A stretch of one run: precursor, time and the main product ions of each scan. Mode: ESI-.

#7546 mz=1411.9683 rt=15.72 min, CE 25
168.0624 | 42%
173.1323 | 41%
241.2168 | 52%
279.2340 | 100%
476.1962 | 46%

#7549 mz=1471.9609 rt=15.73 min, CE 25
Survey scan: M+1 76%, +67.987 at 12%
78.9577 | 8%
84.9116 | 2%
95.0486 | 2%
152.9951 | 20%
162.1325 | 2%
174.9912 | 2%
279.2329 | 89%
280.2362 | 7%
281.2484 | 18%
301.2199 | 6%
415.2250 | 33%
417.2405 | 3%
433.2401 | 2%
591.2118 | 3%
719.4630 | 4%
853.4402 | 23%
854.4451 | 5%
855.4564 | 28%
1103.5427 | 2%
1191.7361 | 3%
1209.7421 | 3%
1471.9592 | 100%

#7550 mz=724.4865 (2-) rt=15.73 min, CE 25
78.9580 | 1%
152.9950 | 10%
279.2327 | 100%
280.2361 | 16%
281.2482 | 30%
282.2530 | 3%
415.2252 | 20%
416.2285 | 4%
417.2419 | 3%
593.3710 | 1%
724.4902 | 6%
751.4925 | 1%
1169.7448 | 1%

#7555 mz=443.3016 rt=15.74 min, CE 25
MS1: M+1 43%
98.2801 | 33%
113.0235 | 100%
117.4371 | 31%
126.2306 | 27%
301.2105 | 81%
301.2449 | 46%

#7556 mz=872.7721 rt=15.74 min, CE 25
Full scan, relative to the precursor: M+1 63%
110.8679 | 24%
192.0207 | 25%
238.0854 | 22%
279.2321 | 100%
301.2077 | 47%
301.2442 | 47%
590.2256 | 25%
853.2767 | 24%

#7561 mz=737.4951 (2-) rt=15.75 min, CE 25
91.0929 | 2%
141.4606 | 2%
149.2307 | 2%
152.9952 | 10%
209.8631 | 2%
279.2328 | 100%
280.2357 | 12%
281.2478 | 15%
303.2339 | 2%
305.2491 | 12%
307.2648 | 29%
383.1618 | 2%
415.2264 | 22%
416.2289 | 3%
606.3782 | 2%
737.4942 | 7%
1196.6957 | 2%

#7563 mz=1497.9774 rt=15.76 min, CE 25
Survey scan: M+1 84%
102.8626 | 8%
110.9389 | 9%
149.1834 | 8%
152.9950 | 34%
279.2326 | 100%
281.2490 | 14%
301.2103 | 33%
415.2262 | 28%
433.2391 | 12%
433.6866 | 7%
435.2823 | 8%
498.4516 | 8%
639.7629 | 9%
697.4891 | 13%
853.4518 | 10%
881.4658 | 9%
1443.1116 | 8%
1497.9796 | 69%

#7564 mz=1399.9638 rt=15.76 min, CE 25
78.9580 | 49%
85.8968 | 22%
90.9265 | 19%
152.9950 | 100%
227.2006 | 25%
231.1201 | 32%
253.2174 | 39%
255.2318 | 37%
279.2336 | 73%
281.2489 | 79%
282.2520 | 34%
512.6938 | 26%
646.4523 | 26%
671.4653 | 35%
697.4899 | 40%
721.8993 | 26%

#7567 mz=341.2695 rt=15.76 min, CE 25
75.0076 | 100%
132.1760 | 20%
142.0677 | 18%
281.0872 | 34%
283.2636 | 40%
297.2430 | 61%
301.2198 | 82%

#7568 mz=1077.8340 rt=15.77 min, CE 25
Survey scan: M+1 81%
279.2330 | 54%
281.2487 | 50%
797.5772 | 58%
1077.8296 | 100%

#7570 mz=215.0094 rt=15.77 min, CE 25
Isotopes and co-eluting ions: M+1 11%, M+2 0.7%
214.9602 | 1%
215.0093 | 100%
215.0578 | 1%
215.1278 | 1%

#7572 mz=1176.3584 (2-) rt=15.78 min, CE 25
78.9582 | 2%
98.2767 | 2%
152.9949 | 14%
230.0156 | 2%
253.2160 | 2%
279.2328 | 100%
280.2361 | 23%
281.2119 | 2%
281.2483 | 82%
282.2516 | 11%
301.2226 | 2%
415.2256 | 27%
416.2282 | 8%
417.2400 | 9%
418.2463 | 2%
462.5778 | 2%
593.3704 | 5%
593.8812 | 2%
724.4830 | 4%
724.9914 | 9%
725.4954 | 20%
725.9915 | 8%
753.5050 | 2%
804.8340 | 2%
1168.7015 | 2%
1169.7357 | 5%
1170.7388 | 3%
1551.6819 | 2%

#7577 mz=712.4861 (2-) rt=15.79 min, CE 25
77.4600 | 4%
88.3713 | 4%
129.7582 | 4%
147.4149 | 4%
152.9949 | 17%
253.2166 | 30%
255.2318 | 24%
279.2326 | 91%
280.2371 | 17%
281.2484 | 100%
282.2516 | 11%
301.2066 | 20%
301.2474 | 9%
389.2087 | 10%
391.2276 | 7%
415.2267 | 14%
416.2273 | 6%
417.2383 | 9%
563.2098 | 5%
724.2244 | 5%
727.4908 | 5%

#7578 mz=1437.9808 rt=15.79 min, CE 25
78.9579 | 35%
84.0685 | 26%
152.9951 | 78%
168.0648 | 27%
267.2333 | 31%
279.2329 | 89%
280.2378 | 35%
301.2200 | 100%
350.3287 | 27%
415.2312 | 30%
875.0276 | 28%

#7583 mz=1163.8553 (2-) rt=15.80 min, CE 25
109.2232 | 3%
110.9489 | 3%
152.9955 | 17%
162.2374 | 3%
223.6619 | 3%
229.4229 | 5%
229.4442 | 4%
253.2175 | 8%
255.2331 | 5%
269.2416 | 3%
279.2329 | 96%
280.2364 | 22%
281.2484 | 100%
282.2519 | 20%
352.8949 | 3%
367.7885 | 3%
415.2254 | 26%
417.2392 | 11%
448.8191 | 4%
593.3747 | 5%
712.4850 | 5%
712.9866 | 7%
725.4926 | 14%
725.9915 | 16%
726.4958 | 4%
784.6346 | 3%
1169.7378 | 4%

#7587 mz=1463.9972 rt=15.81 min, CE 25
78.9581 | 20%
144.0922 | 8%
152.9949 | 38%
273.0692 | 9%
279.2330 | 100%
295.2666 | 16%
301.2060 | 21%
342.3856 | 8%
415.2275 | 37%
695.4697 | 19%
711.4966 | 22%
1463.9792 | 31%

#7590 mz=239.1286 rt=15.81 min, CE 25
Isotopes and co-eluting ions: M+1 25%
82.0716 | 19%
151.1120 | 27%
195.1387 | 100%
223.0279 | 33%
231.2878 | 25%
236.2585 | 21%
239.1296 | 98%

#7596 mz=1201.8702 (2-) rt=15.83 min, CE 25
78.9580 | 3%
87.6599 | 3%
104.0796 | 2%
152.9948 | 13%
279.2328 | 100%
280.2363 | 22%
281.2483 | 90%
282.2517 | 17%
307.2647 | 13%
415.2255 | 30%
416.2281 | 6%
417.2402 | 11%
555.3011 | 2%
593.3652 | 4%
593.8734 | 3%
724.9875 | 3%
725.5004 | 14%
725.9921 | 19%
726.4971 | 4%
738.4981 | 4%
739.0061 | 7%
753.5073 | 4%
1169.7400 | 3%
1170.7345 | 4%
1171.7499 | 3%
1539.5441 | 2%
1871.0984 | 2%
2153.5647 | 2%

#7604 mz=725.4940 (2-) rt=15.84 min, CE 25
78.9579 | 2%
152.9950 | 15%
279.2328 | 100%
280.2362 | 18%
281.2483 | 96%
282.2518 | 11%
283.2615 | 1%
307.2651 | 2%
415.2253 | 24%
416.2288 | 5%
417.2401 | 11%
418.2456 | 1%
593.3723 | 3%
593.8784 | 2%
725.4959 | 8%
753.5161 | 3%
1169.7294 | 3%
1170.7502 | 1%
1171.7551 | 2%

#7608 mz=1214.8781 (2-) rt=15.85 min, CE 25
76.9145 | 6%
98.2720 | 7%
102.2470 | 7%
126.4537 | 7%
142.2052 | 7%
152.9952 | 13%
166.7978 | 7%
172.2338 | 7%
200.3052 | 7%
230.6742 | 9%
279.2330 | 100%
279.2655 | 9%
280.2367 | 21%
281.2489 | 65%
282.2531 | 18%
305.4612 | 7%
307.2643 | 38%
308.2675 | 12%
415.2266 | 30%
417.2439 | 10%
738.5081 | 9%
1104.6906 | 9%

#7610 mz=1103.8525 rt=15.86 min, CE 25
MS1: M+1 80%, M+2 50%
77.0432 | 13%
88.0734 | 14%
279.2327 | 100%
301.2030 | 28%
301.2426 | 25%
403.3579 | 44%
823.6074 | 55%
1103.8569 | 87%

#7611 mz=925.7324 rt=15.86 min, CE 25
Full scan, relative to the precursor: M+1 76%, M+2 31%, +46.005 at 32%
279.1980 | 6%
279.2327 | 100%
281.2483 | 37%
382.2063 | 3%
714.5930 | 3%
875.6743 | 3%

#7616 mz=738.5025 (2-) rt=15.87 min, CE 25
78.9581 | 2%
87.9478 | 1%
152.9948 | 17%
185.2082 | 1%
223.6336 | 1%
231.7452 | 1%
255.2327 | 4%
279.2041 | 1%
279.2328 | 100%
280.2359 | 19%
281.2484 | 52%
282.2519 | 6%
303.2313 | 8%
305.2478 | 2%
307.2235 | 2%
307.2643 | 53%
308.2667 | 8%
309.2789 | 7%
415.2260 | 27%
416.2302 | 7%
417.2423 | 5%
443.2564 | 4%
474.6024 | 1%
606.3793 | 3%
607.8878 | 2%
738.5035 | 12%
869.3704 | 1%
1169.7385 | 3%

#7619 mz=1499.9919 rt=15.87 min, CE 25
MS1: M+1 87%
152.9950 | 29%
164.1702 | 10%
279.2326 | 100%
281.2471 | 22%
301.2093 | 49%
356.1046 | 11%
415.2251 | 43%
855.4476 | 26%
881.4555 | 11%
1499.9958 | 98%

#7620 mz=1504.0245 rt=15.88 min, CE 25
78.9581 | 22%
99.0301 | 8%
102.7571 | 10%
131.0273 | 9%
152.9948 | 39%
202.5276 | 9%
229.7007 | 15%
233.6662 | 9%
279.2327 | 100%
307.2639 | 52%
415.2270 | 43%
433.2346 | 16%
443.2579 | 15%
452.7632 | 9%
532.2249 | 10%
723.4990 | 52%
864.0001 | 12%
1027.8389 | 9%
1112.7859 | 14%
1504.0354 | 43%

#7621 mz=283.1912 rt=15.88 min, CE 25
239.2030 | 10%
265.1811 | 16%
283.1936 | 100%

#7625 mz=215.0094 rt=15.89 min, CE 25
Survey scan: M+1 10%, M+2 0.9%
214.9612 | 1%
214.9702 | 1%
215.0093 | 100%
215.0481 | 1%
215.0587 | 1%
215.1281 | 1%

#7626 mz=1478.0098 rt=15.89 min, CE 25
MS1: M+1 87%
78.9579 | 22%
96.9687 | 3%
152.9950 | 40%
279.2328 | 100%
280.2354 | 8%
281.2481 | 25%
301.2146 | 2%
305.2500 | 2%
307.2644 | 22%
309.2798 | 5%
415.2254 | 45%
416.2299 | 3%
417.2420 | 7%
433.2356 | 15%
434.2415 | 2%
443.2610 | 3%
695.4609 | 6%
696.4677 | 2%
697.4805 | 24%
723.4968 | 25%
723.6293 | 2%
724.5060 | 2%
725.5178 | 7%
753.5057 | 2%
779.5268 | 3%
833.4707 | 2%
859.4836 | 3%
1478.0106 | 41%

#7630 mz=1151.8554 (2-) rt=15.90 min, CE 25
77.8746 | 5%
81.2925 | 5%
98.2703 | 6%
110.9348 | 6%
140.2616 | 6%
144.8957 | 6%
152.9955 | 17%
253.2175 | 12%
255.2336 | 24%
279.2328 | 100%
280.2366 | 23%
281.2482 | 88%
282.2519 | 18%
301.2158 | 16%
391.2243 | 10%
415.2263 | 24%
416.2290 | 8%
417.2386 | 14%
712.4882 | 14%
712.9863 | 17%
713.4962 | 8%
829.2080 | 6%

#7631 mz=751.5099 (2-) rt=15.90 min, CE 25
80.4813 | 8%
98.2696 | 9%
106.8484 | 9%
110.9390 | 13%
132.5882 | 9%
144.8946 | 9%
145.4288 | 9%
152.9956 | 15%
211.7263 | 8%
268.5053 | 10%
279.2318 | 80%
301.2194 | 46%
301.4561 | 8%
307.2648 | 100%
308.2677 | 12%
309.3820 | 10%
338.5663 | 10%
415.2258 | 22%
590.2139 | 9%
1153.5609 | 13%

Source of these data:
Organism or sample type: Mus musculus
Mass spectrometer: Thermo Q Exactive Plus Orbitrap
Run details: material: liver; time: 3 h NAC; genotype: wild type; treatment: 24 h fasting then N-acetylcysteine; method: negative mode, reversed phase C18; chromatography: Reversed phase; ACQUITY UPLC CSH C18 (100 x 2.1mm,1.7um)
Data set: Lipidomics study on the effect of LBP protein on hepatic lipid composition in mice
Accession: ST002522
